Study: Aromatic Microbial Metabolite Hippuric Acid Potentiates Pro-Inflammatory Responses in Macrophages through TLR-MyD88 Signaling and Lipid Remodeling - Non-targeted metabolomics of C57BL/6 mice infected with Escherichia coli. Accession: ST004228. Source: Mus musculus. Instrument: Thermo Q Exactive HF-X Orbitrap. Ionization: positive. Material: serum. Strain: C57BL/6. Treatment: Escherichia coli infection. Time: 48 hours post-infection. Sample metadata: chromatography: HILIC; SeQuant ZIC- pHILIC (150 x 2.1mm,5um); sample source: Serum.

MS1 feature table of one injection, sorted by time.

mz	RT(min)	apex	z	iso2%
599.6154	9.32	1.4e6	3	-
126.0553	9.32	8.1e5	-	-
266.1238	9.32	3.4e5	-	-
107.0494	9.32	3.0e5	-	-
212.1215	9.32	3.0e5	-	-
262.0384	9.34	1.3e6	-	-
268.0854	9.34	6.2e5	-	-
227.1142	9.36	4.4e6	-	-
76.0395	9.36	2.5e6	-	-
212.0995	9.36	1.5e6	-	-
162.0796	9.36	1.3e6	1	21
310.1135	9.36	6.7e5	-	-
162.0588	9.36	4.6e5	-	-
190.0503	9.36	4.3e5	-	-
162.0838	9.36	4.3e5	-	-
292.1030	9.36	3.3e5	-	-
190.1078	9.38	2.6e6	-	-
152.1285	9.38	2.5e6	-	-
74.0966	9.38	1.3e6	-	-
212.0896	9.38	9.6e5	-	-
241.1551	9.38	7.1e5	-	-
212.1032	9.38	5.1e5	-	-
315.1588	9.38	5.0e5	-	-
189.0873	9.38	4.4e5	-	-
207.0867	9.38	3.3e5	-	-
88.0759	9.40	4.8e6	-	-
216.0635	9.40	4.2e6	1	-
185.0770	9.40	1.8e6	1	-
53.0231	9.40	1.3e6	-	-
213.0951	9.40	7.2e5	-	-
238.0453	9.40	4.9e5	-	-
323.1452	9.40	3.8e5	-	-
123.1171	9.40	3.8e5	-	-
144.0696	9.40	3.7e5	-	-
184.0687	9.40	3.4e5	-	-
565.2358	9.40	3.2e5	-	-
184.0790	9.40	3.1e5	-	-
409.1544	9.40	3.0e5	-	-
180.1598	9.40	3.0e5	-	-
106.0501	9.42	3.4e6	-	-
